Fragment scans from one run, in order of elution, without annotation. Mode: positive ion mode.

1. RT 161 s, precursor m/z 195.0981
111.0821/19
119.0811/33
123.0435/32
135.0395/32
136.1103/52
152.9978/35
153.0544/49
154.1242/88
161.1023/37
167.0964/29
167.9692/28
170.9697/31
177.0538/53
191.0159/28
192.1337/45
195.0969/100

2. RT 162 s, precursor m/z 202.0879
76.9270/14
84.9487/10
116.9659/15
123.9994/21
124.1152/6
125.9619/13
126.0775/10
127.0511/13
140.9628/12
141.9597/36
143.9992/17
145.0671/100
146.0679/18
147.9609/10
150.0326/17
153.0888/7
155.1009/13
157.0360/13
159.9672/56
160.9922/10
167.9207/18
177.9807/10
179.0045/25
184.9144/14
187.0960/5
197.0121/28

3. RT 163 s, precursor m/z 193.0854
77.0057/53
115.0410/33
127.0008/66
128.0508/31
132.0010/20
135.0405/55
148.0818/27
149.0122/49
150.0139/91
168.9464/41
169.9611/48
181.9747/14
186.9657/15
193.0830/100

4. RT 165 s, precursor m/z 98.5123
81.0679/18
86.0068/22
87.0026/46
90.9493/17
94.0314/20
95.0101/27
96.0091/100

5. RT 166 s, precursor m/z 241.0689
82.9439/10
95.0167/9
95.0770/10
118.9964/9
135.0808/24
141.8373/5
141.9553/6
142.1833/3
142.9577/7
158.9647/3
159.0623/9
165.0939/8
176.9799/8
178.1321/10
181.0502/21
181.0944/9
185.9884/16
186.9869/8
189.0419/8
192.0885/12
199.1867/8
205.1264/7
207.1371/8
215.0209/6
224.8425/6
237.0490/8
238.0875/8
241.0675/100

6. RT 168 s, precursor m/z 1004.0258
129.1006/12
159.0441/10
184.9636/18
209.0907/11
214.1088/8
239.0256/10
277.1791/10
386.0862/9
445.9063/9
470.0692/12
475.1254/17
500.8783/12
512.5860/13
551.7393/13
579.8489/11
584.2911/15
596.7828/12
597.8648/11
614.1744/8
620.8535/13
695.6097/24
707.8788/11
725.8669/8
745.1191/10
750.7800/14
756.2662/10
808.0386/9
811.1036/14
854.1842/21
883.8172/14
922.0164/13
923.0490/15
943.9971/100
945.0087/21
945.2119/13
998.8721/11

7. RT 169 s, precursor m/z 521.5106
95.0863/19
150.9579/18
153.0017/17
173.9951/17
182.9678/18
189.1297/14
210.0586/19
210.9615/17
226.1000/17
229.9212/22
239.0596/22
254.1008/14
294.9830/17
299.0111/15
299.1478/23
339.9836/25
343.0345/21
382.8383/17
415.7357/17
418.9312/15
442.5107/18
445.9516/15
452.9853/23
454.8769/17
463.7542/20
468.9388/24
480.4856/25
487.0706/15
489.9879/16
498.4907/100
498.6748/27
498.9956/60
507.5038/75
507.9984/31
509.9933/18
519.0049/18

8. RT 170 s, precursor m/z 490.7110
87.1010/3
110.0734/18
130.0637/5
150.0834/3
155.0995/4
161.0615/3
165.0748/3
175.0160/3
184.9487/4
192.8843/3
223.8979/4
227.0325/3
227.1116/4
237.0069/3
255.0454/3
257.9694/3
263.1575/4
267.0757/3
279.9049/3
282.0612/3
325.1236/3
333.0588/3
353.1025/3
374.1594/5
378.1320/7
393.0903/3
410.1517/3
411.1647/6
425.1611/6
435.1712/3
436.1348/4
450.2833/4
464.5434/3
468.2050/4
483.7134/5
490.7113/100

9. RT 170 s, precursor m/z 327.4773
79.0193/39
83.0608/39
86.0992/87
87.0992/41
110.0716/100
117.0421/45
123.0578/36
123.0815/41
125.0701/44
132.0805/59
159.0945/61
161.0098/40
168.9896/56
169.0777/40
170.0612/70
178.0534/46
184.0427/40
185.0431/44
214.0867/68
218.0719/68
222.1045/36
225.0418/46
228.9788/43
239.1296/41
256.1168/49
257.0321/39
262.1056/52
265.1204/52
289.0694/38
296.1411/43
304.1296/57
306.1246/39
325.1075/46

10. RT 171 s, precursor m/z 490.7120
76.0451/11
110.0719/11
134.0883/9
159.0911/10
169.0187/10
212.0951/12
222.9187/12
227.0552/9
233.0708/10
240.1375/12
263.0506/9
267.0930/11
280.8523/10
285.9377/17
310.3337/10
318.1762/14
319.0294/11
324.1447/24
325.1288/15
333.1279/11
335.0494/11
363.8016/11
369.9403/10
380.0946/12
410.0266/10
419.1840/13
419.9373/12
421.0125/11
429.0287/13
431.2063/9
434.1696/11
435.0440/10
448.9570/9
472.2095/10
481.2603/11
490.7140/100

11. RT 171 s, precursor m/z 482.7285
86.0987/86
103.0743/14
110.0723/21
114.0523/17
132.1058/100
155.1073/14
159.0885/44
166.0991/17
189.1087/15
193.1094/18
244.1363/17
252.1476/19
254.1720/14
261.1226/13
278.8914/14
295.1156/13
299.0659/13
315.7947/15
323.1893/15
324.1431/20
366.1302/13
372.1964/13
372.2141/15
384.8484/23
396.8618/24
403.2338/23
444.0463/13
448.2785/19
454.2115/15
461.9961/15
464.1681/12
471.9134/13
482.7278/49

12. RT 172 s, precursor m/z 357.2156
102.0907/6
110.1250/4
123.1183/12
127.0553/4
134.0509/5
143.0950/33
159.0779/5
163.0769/4
165.0947/4
172.9452/4
176.9174/5
179.1444/4
202.0826/5
202.1080/29
203.0022/5
204.1135/4
208.9103/5
216.1264/29
216.8709/5
232.0260/4
242.9188/6
248.1299/5
249.0801/5
250.1544/51
251.1235/4
259.1165/4
283.9819/4
291.1924/4
320.3880/5
321.1508/4
324.1917/4
334.0400/7
335.1690/6
339.0560/5
355.2198/4
357.2154/100

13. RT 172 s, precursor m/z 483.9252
86.0964/100
132.0794/14
132.1022/17
138.1068/18
156.0830/14
159.0843/21
163.0089/17
167.0573/23
167.0991/17
179.0677/19
190.0452/18
215.1385/16
240.9840/17
249.1481/17
257.0936/18
272.2391/17
277.1389/20
287.1674/18
287.9601/15
297.1502/15
299.6757/24
309.1799/23
316.1422/23
329.1284/15
362.1830/14
384.0822/17
395.2165/20
396.2401/20
402.2298/19
409.2010/17
424.1914/20
428.2789/18
429.0491/17
458.2492/22
462.0028/15
466.8921/19

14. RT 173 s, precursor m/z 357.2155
87.0432/18
105.0669/18
116.0456/24
123.1157/53
124.1189/17
132.9588/16
143.0929/66
144.1000/14
145.0470/15
153.0913/14
159.0659/31
182.9492/15
184.0635/17
202.1100/100
203.0269/16
206.0802/21
215.0641/13
216.1274/18
219.0520/14
223.0635/15
225.1097/18
227.0582/20
227.1311/22
237.0429/22
238.0427/15
242.1421/18
250.1562/87
250.2429/19
251.1265/18
251.1719/23
259.0570/21
260.1218/16
308.0558/18
317.1148/15
355.0717/19
357.2158/75

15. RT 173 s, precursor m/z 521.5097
130.0649/9
187.1021/8
189.0506/11
201.0522/8
211.1477/11
220.0408/15
223.0635/7
248.9949/10
262.0171/6
274.1036/6
301.0600/7
302.2460/9
319.9326/12
320.6984/11
321.9221/7
325.7625/6
330.9757/9
356.0044/11
365.9014/6
372.0056/8
403.0221/8
411.9559/9
421.2407/9
432.6620/8
433.4490/10
437.2242/8
439.0659/11
462.5572/7
498.4227/13
498.4915/100
499.0011/11
502.5497/6
507.4416/10
507.4962/99
507.9962/8
516.5018/11

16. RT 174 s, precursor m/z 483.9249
86.0984/92
112.0874/14
130.0681/27
132.1026/100
157.1057/16
159.0733/16
159.0949/82
160.0964/22
197.0844/20
201.1644/20
225.1064/15
226.1293/15
233.1252/14
239.1190/16
242.9439/14
245.1886/27
262.9933/15
277.1373/52
287.8054/16
296.1624/14
309.1861/48
311.0476/22
323.1776/16
372.9347/16
378.1923/40
380.2041/32
386.2355/15
399.4446/14
412.6973/26
430.2147/19
440.2074/15
444.1595/22
450.7184/15
481.2318/29

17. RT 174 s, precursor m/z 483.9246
86.0968/100
87.0987/11
99.9890/11
113.0739/12
120.0799/11
130.0612/26
132.0827/14
132.1033/49
133.1056/19
159.0943/22
183.0988/11
194.1046/18
195.0898/12
201.1216/14
224.1157/11
277.1401/15
287.0062/12
300.0714/14
309.1804/13
317.2043/13
323.1880/19
326.1618/13
344.0818/19
373.8524/13
394.2207/13
396.0395/14
397.1836/13
402.2024/13
416.2214/14
435.0244/14
446.2490/14
480.7390/23
481.0827/12

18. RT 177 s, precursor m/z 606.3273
128.0847/14
132.0842/23
163.0069/12
177.0056/16
197.1272/12
210.0857/20
218.9184/16
227.1756/14
227.9325/13
228.1369/13
244.1609/17
293.0670/15
315.8357/19
319.0932/13
322.0945/16
324.1454/21
329.2100/14
358.0599/13
362.9917/14
379.2239/15
390.2493/14
391.2050/13
407.2531/19
418.7042/13
465.0200/13
484.2357/13
517.7904/15
531.2064/17
536.9497/13
540.7947/34
559.7629/13
572.2371/13
593.2739/15
597.3275/15
598.9786/12
606.3320/100

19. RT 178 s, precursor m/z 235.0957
87.0427/17
99.9848/13
116.9834/21
117.9988/18
133.0682/24
139.0899/9
142.9483/13
158.9278/10
159.0818/6
176.9424/13
179.0637/8
192.9449/9
192.9779/8
201.0045/17
207.0554/11
212.9223/8
230.8968/9
235.0970/100

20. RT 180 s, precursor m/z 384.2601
89.0590/13
123.0784/9
129.0900/7
130.0906/12
133.0858/31
161.1161/8
162.9685/10
173.1236/35
177.1151/22
196.0060/16
201.0116/17
212.9761/12
213.9610/13
238.1589/18
241.1175/7
257.0742/11
274.7904/10
291.0646/16
295.7714/8
308.9362/11
317.1963/13
318.9303/8
323.1558/12
327.0456/12
337.0248/7
338.0394/12
338.9045/8
345.0485/12
349.0197/14
354.9118/14
359.2402/12
367.2354/100
368.2325/19
369.1331/8
370.1269/9
384.2599/48

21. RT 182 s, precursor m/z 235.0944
125.0323/40
135.0314/37
145.0168/45
152.9851/100
156.9614/38
157.0118/38
157.0913/52
158.0603/67
173.0183/43
176.9414/32
187.9498/58
188.0933/62
191.1699/60
193.9235/35
194.0091/53
194.0461/50
194.9831/47
206.9799/45
209.0350/70
209.1922/38
210.9768/62
211.0720/57
212.0555/40
217.1269/52
218.1234/60
219.0936/73
228.9204/47
229.9945/88

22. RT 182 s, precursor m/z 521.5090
86.0955/11
138.9762/18
150.9688/25
180.9739/11
211.0870/11
217.1078/15
220.9725/18
247.9299/11
255.0596/11
255.1401/15
297.2224/22
301.1043/14
329.9809/31
343.4124/13
346.3304/14
379.0078/11
379.7242/15
390.8658/12
396.9608/11
404.4894/15
421.1664/18
437.9739/22
446.0443/13
451.4973/12
484.1943/14
487.1360/13
489.5002/13
498.4821/46
498.9896/20
500.4681/13
502.1599/15
507.5046/100
508.0000/27
508.9860/19
511.7852/19
516.5093/19

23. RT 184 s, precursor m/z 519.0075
86.0968/19
95.0140/17
95.0845/19
119.0521/16
210.9648/16
229.9261/15
238.9566/16
239.1292/15
249.0012/16
258.9556/22
261.1428/17
264.9677/16
267.9927/17
278.9322/16
285.0234/16
308.1565/16
315.1021/18
321.2463/20
342.8407/15
383.7221/17
413.0175/20
413.9095/21
414.9299/21
415.2416/19
419.1566/19
427.0966/16
431.9562/15
449.1163/15
451.4840/16
453.6581/22
479.0822/27
494.7242/16
498.4933/58
507.4998/100
507.9983/18
509.6617/20

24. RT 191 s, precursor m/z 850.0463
79.9440/5
146.9647/3
157.0268/3
175.9924/6
215.1392/3
223.9894/3
227.9263/4
247.9203/3
288.0026/3
317.9390/3
339.9428/4
344.1127/3
359.9566/3
368.9569/4
389.0316/3
411.9316/4
421.0228/3
450.9704/3
451.9584/3
484.8361/3
485.3209/4
489.0099/3
520.8995/3
543.9704/5
563.9652/4
581.9490/4
627.9891/3
675.9908/9
688.9565/3
721.1340/3
727.0052/3
786.3714/3
808.0034/100
808.1880/3
809.0098/15
850.0502/16

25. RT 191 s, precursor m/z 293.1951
140.0228/11
141.0858/14
144.0637/14
149.1020/12
156.1447/22
157.0589/10
157.1478/15
159.0832/10
175.0627/18
189.0822/11
193.0751/11
194.0875/28
195.0904/10
197.0065/9
198.0807/11
202.1264/21
205.1394/10
206.9271/14
211.1266/95
212.0964/57
220.1347/97
221.0686/9
221.1265/15
230.1049/100
230.2800/15
233.0868/10
239.1116/23
248.1198/47
249.0034/10
249.1297/11
252.0808/16
256.9468/12
257.1149/25
280.1953/12
280.6894/12
293.1958/41

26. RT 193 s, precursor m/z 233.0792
83.0856/1
84.0822/3
84.9587/3
86.1035/3
88.9521/3
97.0637/3
115.9552/2
132.9615/3
149.0699/2
157.0669/2
158.0767/4
162.0091/3
162.9665/4
171.9855/4
175.0160/4
175.9971/4
186.1151/3
191.9249/2
193.0853/3
194.0842/3
199.0638/4
200.0995/2
201.1349/4
205.0584/4
207.0917/3
209.0989/1
210.9628/3
212.0507/5
217.0766/4
220.1293/2
229.9956/4
233.0784/100

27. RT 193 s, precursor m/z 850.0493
130.0507/3
167.9507/3
173.9944/5
175.9861/5
210.9198/3
225.9380/5
227.9269/7
236.9588/4
241.9555/3
244.9313/3
248.9207/5
254.9596/4
255.1453/4
296.8685/2
299.9241/7
319.9350/3
320.9233/3
339.9395/5
416.0996/3
451.9560/4
471.9664/6
519.4929/3
543.9598/10
563.9312/3
630.1638/3
675.9802/10
689.0574/3
693.9949/3
717.0150/3
807.8340/3
807.8914/3
808.0037/100
809.0054/20
810.0921/3
825.1600/3
850.0593/28

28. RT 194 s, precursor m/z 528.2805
86.0966/100
110.0728/11
132.1023/42
133.1149/6
159.0939/7
192.0874/5
201.1296/7
215.1776/5
216.1022/6
245.1853/19
251.1498/22
296.1476/5
309.9726/4
319.0014/4
366.9848/4
397.1823/5
397.6852/10
405.7067/5
406.1933/11
406.7010/6
435.1755/5
437.2165/6
437.2520/6
439.7152/9
449.2554/5
451.3155/5
453.7337/16
454.2257/7
454.2562/6
454.7288/5
462.7318/14
471.1083/5
480.8737/5
508.1313/5
519.2668/8
528.2770/8

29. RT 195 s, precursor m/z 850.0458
111.9061/2
175.9865/3
193.9923/2
210.9253/2
212.9145/2
215.9730/2
227.9203/4
245.9367/16
246.9223/3
247.9012/3
248.9136/3
254.9733/3
256.9698/2
283.9247/2
299.9287/6
319.9366/4
348.8776/2
431.9501/4
433.2477/3
495.2833/2
501.0107/2
523.9581/3
543.9662/2
563.9564/3
597.9363/2
608.8400/2
655.9747/3
675.9816/6
676.9777/3
694.0633/4
714.3059/3
754.3811/3
807.9154/3
808.0011/100
809.0045/12
850.0525/12

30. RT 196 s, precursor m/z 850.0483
167.9402/2
185.9515/3
186.0350/2
217.0758/3
227.9254/3
228.9110/3
230.9281/3
232.9271/3
234.9654/2
238.8264/2
247.1148/2
249.9231/2
265.9374/2
299.9279/3
317.9373/5
319.9341/5
327.0214/2
339.9450/3
340.9282/3
411.9513/5
416.9298/2
431.9352/3
450.8577/2
529.5121/2
543.9556/3
565.9741/2
635.0930/2
655.9801/4
675.9761/8
693.9940/2
807.9131/3
808.0049/100
809.0026/17
813.3387/3
817.9218/3
850.0427/20

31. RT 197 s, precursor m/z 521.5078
142.9464/16
145.1006/15
151.0765/13
181.0361/13
191.1193/24
208.9568/19
212.9355/19
218.9907/18
227.9634/14
228.9028/16
229.0704/14
230.0411/16
251.0390/17
265.0253/17
267.0581/19
281.9040/15
299.9250/17
305.1283/14
373.9750/16
382.1391/21
395.4772/16
395.9852/13
449.3082/14
451.7999/18
463.1201/24
474.9437/16
480.4798/14
480.7920/14
480.9109/19
487.2310/14
498.4955/52
500.4951/20
507.4986/100
508.0044/22
508.4874/13
518.2148/13

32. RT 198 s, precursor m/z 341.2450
84.0791/11
89.0581/19
113.0597/13
137.1015/18
150.9756/11
154.1254/100
155.1256/21
161.1570/16
163.0291/10
171.1474/66
172.1554/29
173.0965/11
175.1113/15
177.0479/14
178.9753/9
179.0066/11
181.0804/14
193.0970/13
195.1001/11
197.0018/18
209.0692/13
210.9982/9
214.1303/14
235.0676/9
245.1093/11
246.1566/10
248.1948/13
288.1502/10
299.0919/14
301.1181/11
304.9872/13
320.1376/15
322.8521/16
326.1030/10
339.1288/12
341.2402/34

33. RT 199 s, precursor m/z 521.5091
137.0630/26
148.9357/15
158.0442/19
168.9809/20
201.0009/17
205.1396/16
212.9195/14
247.9310/19
269.8841/15
271.0881/16
285.1444/16
295.1931/20
299.9216/20
304.1237/15
307.0611/23
319.9387/14
320.9965/18
348.0489/16
352.9919/14
368.0507/19
416.0445/19
417.9860/15
419.0117/18
433.9505/22
447.1175/19
454.9205/15
460.1029/15
475.0571/15
498.4641/16
498.5070/34
498.6970/17
498.9993/83
507.4961/100
510.1530/15
516.4960/24
519.0014/18

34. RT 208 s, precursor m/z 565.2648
77.0403/10
159.1209/9
186.0750/10
187.0335/10
192.9958/17
197.0225/10
199.0271/17
201.0425/20
226.9535/10
232.0158/13
234.9004/10
253.1658/9
283.2385/11
284.2135/10
316.8915/13
330.9691/9
331.2162/11
332.1952/11
333.2392/10
355.1274/13
368.2058/12
388.9993/11
389.2326/100
390.2473/16
396.0533/13
398.1735/9
401.0762/10
407.2480/14
424.1181/10
434.4967/12
459.1163/9
459.2387/9
494.1699/11
545.5170/9
548.0958/10
565.2682/65

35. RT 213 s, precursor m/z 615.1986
165.0694/19
169.0536/15
178.0765/21
179.0843/20
190.0656/23
191.0739/76
192.0826/100
193.0839/26
195.0748/15
205.0787/15
207.0938/89
210.0905/34
210.9602/14
219.0913/14
225.1016/17
229.9197/15
233.1145/21
235.1001/28
261.1032/79
361.1254/13
365.1145/23
377.1382/18
378.1386/33
383.1260/74
384.1376/18
396.1432/43
421.1504/16
422.1613/25
439.1647/19
501.6542/16
527.1573/15
533.2103/14
561.2047/39
571.1964/14
597.1941/25
615.2032/98

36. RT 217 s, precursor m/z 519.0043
168.9776/11
199.0101/10
211.1016/9
223.1511/9
228.1873/8
231.9453/8
243.9419/9
284.9257/9
294.8983/9
309.8765/8
315.0836/10
319.1352/8
323.0618/10
330.8336/10
330.9497/8
333.0780/9
377.0720/10
424.9701/9
433.9435/14
434.3708/9
442.9463/8
456.1293/8
458.9111/10
470.1778/8
480.5027/9
485.0351/9
489.5002/9
493.9488/9
498.4926/59
498.9986/9
507.5009/100
507.9926/11
508.2317/11
516.2764/13
517.2258/8
517.2809/8

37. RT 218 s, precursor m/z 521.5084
131.0838/12
135.0855/15
152.8717/16
157.9748/13
164.9156/17
187.1592/25
194.0570/12
227.1037/19
229.9262/15
234.1404/21
236.9652/13
244.1543/16
244.7610/18
265.2018/12
279.0363/13
291.0883/15
300.9876/12
311.2106/11
317.2129/21
329.1157/17
329.2242/12
341.0716/18
347.2225/18
371.0702/20
414.8478/11
433.9624/18
443.9491/19
451.4836/12
459.7607/11
462.9998/14
493.2480/12
498.4944/71
499.0023/35
507.4956/100
507.9975/27
518.5198/19

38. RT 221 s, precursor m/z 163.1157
77.0003/9
84.9592/6
89.0044/10
100.9687/6
107.0514/13
107.0862/8
110.0394/10
113.9849/11
126.9719/8
127.0990/12
128.0491/12
137.0575/13
139.9809/22
143.9863/8
145.1058/7
163.1143/100

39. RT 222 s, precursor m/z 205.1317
75.0253/8
126.0596/12
127.8328/5
128.0823/9
130.8953/9
133.9635/10
143.9794/9
144.0015/13
150.9597/9
151.0673/6
154.9681/9
157.9657/6
163.0354/13
163.1188/6
164.9881/8
170.9188/8
177.1127/10
178.1213/6
179.1211/8
180.0091/7
180.9939/3
181.1364/15
199.7891/8
201.0193/8
201.0997/9
205.1336/100

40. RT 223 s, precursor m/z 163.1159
75.0290/26
85.0473/13
89.0413/15
95.0141/17
105.0329/21
115.0381/9
118.0271/17
122.0183/18
127.0966/30
128.0514/9
133.0171/19
133.1732/10
139.0258/17
139.9876/16
140.0337/10
140.0617/15
145.1068/23
147.9539/14
163.1147/100

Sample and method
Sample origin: Homo sapiens
MS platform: maXis 4G
Preparation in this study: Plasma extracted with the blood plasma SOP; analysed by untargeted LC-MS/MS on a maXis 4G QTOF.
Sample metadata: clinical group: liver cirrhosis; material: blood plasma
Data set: Nobel twin study blood plasma
